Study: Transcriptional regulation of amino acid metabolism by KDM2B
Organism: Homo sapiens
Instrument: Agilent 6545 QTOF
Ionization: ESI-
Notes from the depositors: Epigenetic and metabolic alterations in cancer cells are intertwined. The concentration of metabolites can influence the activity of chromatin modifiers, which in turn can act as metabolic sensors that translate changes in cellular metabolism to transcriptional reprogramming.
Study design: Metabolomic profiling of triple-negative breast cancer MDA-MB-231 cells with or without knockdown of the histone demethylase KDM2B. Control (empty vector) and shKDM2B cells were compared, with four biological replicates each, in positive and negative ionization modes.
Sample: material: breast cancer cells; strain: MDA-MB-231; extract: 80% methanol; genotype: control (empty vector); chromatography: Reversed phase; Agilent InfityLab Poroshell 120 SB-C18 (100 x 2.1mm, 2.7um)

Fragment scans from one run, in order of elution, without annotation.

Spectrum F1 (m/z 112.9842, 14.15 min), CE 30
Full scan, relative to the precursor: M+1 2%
68.994 100
112.985 7

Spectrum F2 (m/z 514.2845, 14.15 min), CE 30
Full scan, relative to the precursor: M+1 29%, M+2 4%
309.293 1
311.013 1
331.017 1
350.985 1
370.992 1
395.000 1
414.991 1
434.987 1
475.000 1
514.289 100

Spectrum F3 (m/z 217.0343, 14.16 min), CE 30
85.013 1
86.009 6
87.005 7
130.015 1
143.035 1
144.031 2
170.204 1
171.030 2
172.028 9
196.143 1
199.022 2
200.019 3
204.849 1
217.033 100

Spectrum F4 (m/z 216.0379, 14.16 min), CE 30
85.013 3
86.009 12
87.005 6
143.035 3
152.996 2
171.030 8
171.139 1
194.989 1
197.001 2
198.027 2
199.022 6
216.039 100

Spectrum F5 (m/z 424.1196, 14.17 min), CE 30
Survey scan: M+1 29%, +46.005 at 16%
63.932 1
73.069 1
152.067 1
255.792 1
278.989 1
298.992 1
324.988 1
344.988 1
364.987 1
381.111 3
384.986 2
404.977 2
410.924 1
424.120 100

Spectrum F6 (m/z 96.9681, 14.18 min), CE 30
78.957 100
79.956 5

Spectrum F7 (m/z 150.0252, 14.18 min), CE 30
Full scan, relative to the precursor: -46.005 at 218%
78.999 6
92.928 6
104.020 63
105.016 100
122.951 8
130.017 26
131.012 47
140.963 4

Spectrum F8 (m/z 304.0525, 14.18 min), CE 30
129.020 10
130.015 21
131.012 12
145.028 7
172.030 15
173.027 100
174.024 99
175.019 18
216.990 9
220.983 8
243.031 14
244.029 7
244.983 18
258.042 8
260.046 9
261.044 23
262.039 8
264.992 12
282.982 10
284.998 10
286.042 49
287.039 79

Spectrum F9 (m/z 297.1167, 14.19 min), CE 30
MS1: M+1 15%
51.006 1
62.033 1
68.994 2
83.004 1
96.958 4
112.984 3
162.998 1
226.995 1
228.990 1
230.985 1
233.151 1
250.035 1
256.981 4
276.991 4
297.118 100

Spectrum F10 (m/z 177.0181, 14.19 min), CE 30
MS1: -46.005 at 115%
62.987 11
92.994 85
113.001 100
115.020 11
131.014 37
132.012 80
157.008 10
177.017 33

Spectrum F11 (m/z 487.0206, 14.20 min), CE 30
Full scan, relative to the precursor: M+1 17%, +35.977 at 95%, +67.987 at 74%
112.985 8
266.984 9
278.984 10
290.987 9
302.989 28
316.982 20
318.977 11
322.991 100
338.984 12
340.982 9
342.996 53
358.990 9
363.004 15
366.979 11
386.993 30
406.986 11
426.984 38
430.385 8
446.993 12
466.992 14

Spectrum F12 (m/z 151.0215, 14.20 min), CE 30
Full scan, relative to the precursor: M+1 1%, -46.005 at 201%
70.984 10
82.924 3
104.020 18
105.016 100
130.015 8
131.012 32
132.012 4
151.019 4

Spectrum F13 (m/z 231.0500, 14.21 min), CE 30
71.984 2
86.008 6
87.005 4
100.024 3
101.021 3
115.920 5
116.927 2
130.991 1
143.951 1
144.923 3
167.010 1
182.986 2
186.934 1
187.939 1
190.992 4
210.999 5
213.037 1
214.035 1
217.836 1
218.922 1
224.059 1
231.052 100

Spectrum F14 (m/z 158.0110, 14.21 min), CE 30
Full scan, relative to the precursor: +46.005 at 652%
70.997 2
86.992 3
97.064 2
102.987 8
105.016 3
113.002 2
114.987 13
129.020 11
130.017 100
131.012 100
158.011 22

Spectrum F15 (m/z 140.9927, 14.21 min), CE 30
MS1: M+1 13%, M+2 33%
52.655 81
69.680 94
88.176 100
97.286 87

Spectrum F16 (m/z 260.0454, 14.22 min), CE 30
128.023 5
129.020 63
130.015 100
131.012 27
216.039 10
217.033 30
218.031 12
242.035 8
243.031 13
260.046 9

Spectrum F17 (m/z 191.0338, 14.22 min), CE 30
58.993 5
87.924 6
102.947 100
103.919 5
130.017 4
146.937 33
170.986 3

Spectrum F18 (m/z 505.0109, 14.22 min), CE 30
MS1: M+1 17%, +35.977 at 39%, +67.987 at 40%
53.081 7
56.056 8
58.029 7
112.859 7
112.984 10
216.990 8
290.987 8
340.980 100
354.979 12
358.984 7
360.989 66
380.998 30
384.979 10
396.988 8
404.985 24
424.991 28
444.992 17
464.998 8
484.994 10

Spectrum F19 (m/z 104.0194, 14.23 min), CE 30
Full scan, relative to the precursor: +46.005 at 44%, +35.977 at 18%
62.347 65
71.735 100
76.606 64
81.727 70
87.924 63

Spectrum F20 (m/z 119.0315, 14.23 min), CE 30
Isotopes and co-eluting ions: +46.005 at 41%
60.747 64
62.498 84
71.889 100
73.880 70
89.801 65

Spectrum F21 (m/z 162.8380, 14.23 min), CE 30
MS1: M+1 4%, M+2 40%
87.030 2
89.003 4
92.994 4
101.004 2
118.991 27
130.017 2
131.012 6
142.991 9
144.031 3
162.838 100

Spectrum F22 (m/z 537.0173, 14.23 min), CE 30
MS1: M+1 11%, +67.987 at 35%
331.663 10
352.983 88
372.991 100
392.997 56
407.993 11
413.002 18
416.979 16
436.981 16
456.981 16
476.990 19

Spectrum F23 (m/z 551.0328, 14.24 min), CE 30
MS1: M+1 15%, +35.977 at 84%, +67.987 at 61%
179.009 40
326.987 21
340.982 35
346.995 75
360.992 16
366.996 100
371.148 37
387.007 50
388.013 19
407.018 21
410.987 19
430.987 22
470.980 27
502.526 18
545.185 16

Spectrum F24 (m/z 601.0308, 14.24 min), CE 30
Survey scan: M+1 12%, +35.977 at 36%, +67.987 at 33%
72.950 11
112.985 15
299.684 13
355.049 12
376.987 65
390.980 24
396.988 100
411.787 15
416.996 77
436.999 34
457.009 14
481.007 19
578.093 15

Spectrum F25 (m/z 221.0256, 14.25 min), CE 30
89.004 12
92.995 6
103.919 9
113.001 4
130.017 3
131.012 11
132.958 3
144.031 2
145.028 10
154.992 7
157.008 2
174.024 31
175.019 100
176.018 8
181.011 3
185.874 6
191.014 4
200.997 3

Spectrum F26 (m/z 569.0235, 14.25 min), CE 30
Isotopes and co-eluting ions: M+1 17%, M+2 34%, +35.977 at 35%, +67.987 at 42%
57.963 10
86.967 10
334.994 14
364.985 76
378.981 13
384.993 100
404.992 43
425.000 34
428.983 24

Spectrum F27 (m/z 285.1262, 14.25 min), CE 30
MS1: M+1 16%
78.957 100
216.990 2
244.983 6
264.992 7
267.195 3

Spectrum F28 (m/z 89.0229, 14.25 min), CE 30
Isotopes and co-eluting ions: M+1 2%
59.012 7
65.012 6
72.948 8
89.023 100

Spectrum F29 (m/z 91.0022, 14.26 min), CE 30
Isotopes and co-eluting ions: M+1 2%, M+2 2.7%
54.310 25
56.080 28
62.386 29
70.363 100

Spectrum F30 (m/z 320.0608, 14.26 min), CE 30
130.017 18
131.012 32
145.028 13
173.027 16
174.024 74
175.019 100
188.039 51
189.036 62
204.988 12
214.994 15
232.986 14
240.988 14
254.987 27
260.996 14
276.055 18
278.984 18
287.040 13
288.034 26
289.029 20
301.052 30
302.049 77
303.044 18

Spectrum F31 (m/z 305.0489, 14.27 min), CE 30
70.948 4
129.020 3
130.017 16
131.012 10
145.028 3
154.992 4
173.027 37
174.024 100
175.019 45
216.987 3
218.031 4
220.983 4
243.031 9
244.030 11
244.983 8
261.044 10
262.038 15
264.991 10
284.998 7
286.042 10
287.039 53
288.034 40

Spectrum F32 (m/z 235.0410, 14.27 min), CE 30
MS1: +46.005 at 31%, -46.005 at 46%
87.924 8
89.003 7
102.004 19
103.000 100
103.919 15
104.020 10
105.016 9
130.994 7
151.000 8
158.011 8
159.008 17
166.992 7
170.986 9
173.027 6
174.025 20
188.039 23
189.036 56
194.986 14
214.994 27
216.036 8
217.033 51
218.031 68

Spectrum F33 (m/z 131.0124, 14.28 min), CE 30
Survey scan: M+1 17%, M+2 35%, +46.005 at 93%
52.121 67
53.561 70
63.637 65
70.214 65
71.927 100
78.869 73
82.916 78
105.621 69
131.012 94

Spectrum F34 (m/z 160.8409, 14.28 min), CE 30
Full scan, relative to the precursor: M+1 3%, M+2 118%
57.033 2
99.043 3
101.023 2
105.016 5
115.018 2
116.927 7
118.965 2
119.151 2
120.989 3
130.015 3
131.012 2
131.983 3
132.980 13
160.840 100

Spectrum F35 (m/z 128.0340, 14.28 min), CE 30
63.887 33
88.890 29
100.006 27
128.034 100

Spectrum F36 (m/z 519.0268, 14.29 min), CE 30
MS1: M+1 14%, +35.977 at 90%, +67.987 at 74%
217.952 15
248.996 13
314.990 29
328.987 35
334.993 77
335.699 13
348.991 18
352.983 18
354.998 100
373.000 14
375.003 52
378.988 19
383.999 13
394.970 15
398.991 26
418.989 46
435.004 16
438.990 29
459.008 23
478.982 17
498.997 21
514.976 14

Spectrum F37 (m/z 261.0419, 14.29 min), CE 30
129.020 26
130.017 100
131.012 58
216.039 3
217.033 17
218.031 25
219.027 3
243.031 10
244.026 9
261.040 10

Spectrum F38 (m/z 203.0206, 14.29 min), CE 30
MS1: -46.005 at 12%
129.020 6
130.015 19
157.015 34
158.011 100

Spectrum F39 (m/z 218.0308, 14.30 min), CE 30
86.009 3
87.005 7
131.012 1
144.032 2
145.029 2
171.030 1
172.027 6
173.023 7
200.019 2
201.016 1
218.031 100

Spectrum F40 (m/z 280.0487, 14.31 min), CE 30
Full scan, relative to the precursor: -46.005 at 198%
117.929 10
130.016 49
131.012 100
133.016 17
147.007 14
148.026 33
149.024 51
192.990 8
197.003 12
217.033 16
218.031 60
219.026 46
233.043 9
238.992 9
240.988 17
242.228 9
259.000 13

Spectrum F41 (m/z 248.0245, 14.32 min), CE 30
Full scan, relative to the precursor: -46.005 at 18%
102.004 5
103.001 9
117.016 6
130.015 9
131.012 13
136.909 5
173.028 15
174.024 69
175.019 48
176.997 6
184.002 5
201.021 16
202.020 100
203.015 58
217.034 20
218.031 56
219.027 37
220.029 18
221.027 7
226.992 5
228.990 10
231.048 7

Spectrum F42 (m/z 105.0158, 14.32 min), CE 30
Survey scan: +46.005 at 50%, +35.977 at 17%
51.354 90
61.570 100
68.667 97
87.083 94

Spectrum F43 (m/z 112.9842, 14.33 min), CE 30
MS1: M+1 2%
68.994 100
71.123 4
112.984 5

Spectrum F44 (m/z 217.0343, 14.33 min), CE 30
54.934 1
72.010 1
84.054 1
85.013 1
86.009 6
87.005 7
141.139 1
143.035 1
144.032 3
146.058 1
152.996 1
171.030 3
172.028 9
182.155 1
199.022 2
200.019 4
217.033 100

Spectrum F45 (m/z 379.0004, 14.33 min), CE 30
591.233 81
729.023 81
836.790 91
1145.586 100
1186.246 94
1346.477 90

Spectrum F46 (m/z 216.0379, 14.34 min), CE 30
75.923 1
85.013 3
86.008 11
87.005 6
130.017 1
133.009 1
143.035 2
152.996 1
166.992 1
171.031 8
194.986 2
197.003 3
199.022 5
216.039 100

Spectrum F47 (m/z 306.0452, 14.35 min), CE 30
130.017 18
131.012 20
145.027 2
173.027 12
174.022 90
175.019 100
217.033 3
218.031 3
219.027 3
243.031 6
244.029 12
245.023 6
261.044 7
262.039 21
263.035 8
264.988 3
266.985 8
287.040 20
288.034 68
289.032 25
306.048 2

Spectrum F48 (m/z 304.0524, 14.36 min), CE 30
129.020 5
130.017 23
131.012 11
144.031 5
145.028 5
172.030 17
173.027 94
174.022 100
175.020 20
201.013 6
216.990 8
220.986 5
242.035 10
243.031 9
244.983 7
258.042 8
260.046 10
261.041 20
264.992 10
284.998 6
286.041 52
287.040 75

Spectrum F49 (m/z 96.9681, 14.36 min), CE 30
78.957 100
79.956 5

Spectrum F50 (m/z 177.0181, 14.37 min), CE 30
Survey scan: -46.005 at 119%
72.947 10
90.932 8
92.995 100
110.937 8
113.001 87
129.114 10
130.017 12
131.014 41
132.012 97
177.017 27

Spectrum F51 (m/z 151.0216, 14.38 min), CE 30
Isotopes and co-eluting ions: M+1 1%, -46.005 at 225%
70.981 11
81.091 4
92.928 6
94.925 4
104.020 17
105.016 100
130.015 14
131.013 34

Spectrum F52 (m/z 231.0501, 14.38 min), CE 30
72.945 1
86.008 7
87.005 6
99.925 5
101.021 2
102.004 1
110.122 1
115.919 4
116.927 2
130.991 1
144.923 2
173.062 1
175.941 1
182.986 2
186.045 1
186.932 1
187.871 1
190.992 3
210.999 4
213.037 1
231.052 100

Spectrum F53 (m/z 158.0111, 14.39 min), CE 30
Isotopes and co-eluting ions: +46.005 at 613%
86.992 3
92.994 3
97.064 2
102.988 5
113.059 3
114.988 8
129.020 8
130.015 97
131.012 100
149.022 4
158.011 23

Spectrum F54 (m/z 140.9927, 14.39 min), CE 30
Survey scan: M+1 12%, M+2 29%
58.004 97
59.039 98
60.922 96
73.064 100

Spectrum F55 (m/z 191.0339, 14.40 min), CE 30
58.993 6
87.924 4
102.947 100
103.919 5
105.016 2
130.017 3
146.937 33
170.986 2

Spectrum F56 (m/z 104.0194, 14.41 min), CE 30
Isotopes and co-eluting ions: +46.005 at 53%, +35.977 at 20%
62.028 57
66.225 61
71.962 100

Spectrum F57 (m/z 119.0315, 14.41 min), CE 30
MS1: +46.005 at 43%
64.473 60
71.886 100
75.526 47
80.714 53
94.188 44
110.317 47

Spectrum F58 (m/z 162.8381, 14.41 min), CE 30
89.003 4
92.994 4
118.991 28
130.017 4
131.014 3
142.991 8
144.031 4
162.838 100

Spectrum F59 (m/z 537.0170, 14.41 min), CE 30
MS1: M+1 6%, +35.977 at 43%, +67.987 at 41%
64.029 11
72.948 11
91.940 13
93.033 11
107.031 11
120.939 9
277.071 12
322.992 13
352.980 79
372.991 100
373.993 15
390.739 12
390.980 12
392.997 49
396.981 16
413.002 20
416.987 25
436.990 41
456.991 17
476.980 24

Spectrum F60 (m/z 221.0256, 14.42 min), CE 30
58.993 3
87.005 2
88.008 3
89.003 11
92.994 3
103.919 6
113.001 5
130.017 3
131.012 9
144.031 4
145.028 9
154.991 9
157.008 3
174.024 36
175.019 100
176.018 8
177.844 2
180.992 3
184.878 3
185.874 8
191.014 6
203.015 4

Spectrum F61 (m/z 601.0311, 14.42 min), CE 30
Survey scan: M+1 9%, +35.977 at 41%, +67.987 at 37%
50.013 13
112.840 13
346.990 16
376.979 66
390.980 16
396.988 100
414.983 17
416.995 87
437.007 38
457.009 33
471.815 14

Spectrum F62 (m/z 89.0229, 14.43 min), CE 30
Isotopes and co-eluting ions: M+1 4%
51.077 6
54.062 6
66.191 6
69.657 53
71.360 6
89.023 100

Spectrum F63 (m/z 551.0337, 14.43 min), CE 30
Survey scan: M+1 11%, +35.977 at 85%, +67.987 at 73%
67.905 16
104.991 22
227.041 18
308.871 18
327.195 18
340.982 42
346.989 85
360.992 29
366.998 100
387.007 54
390.980 24
430.996 35
450.981 25
490.996 26
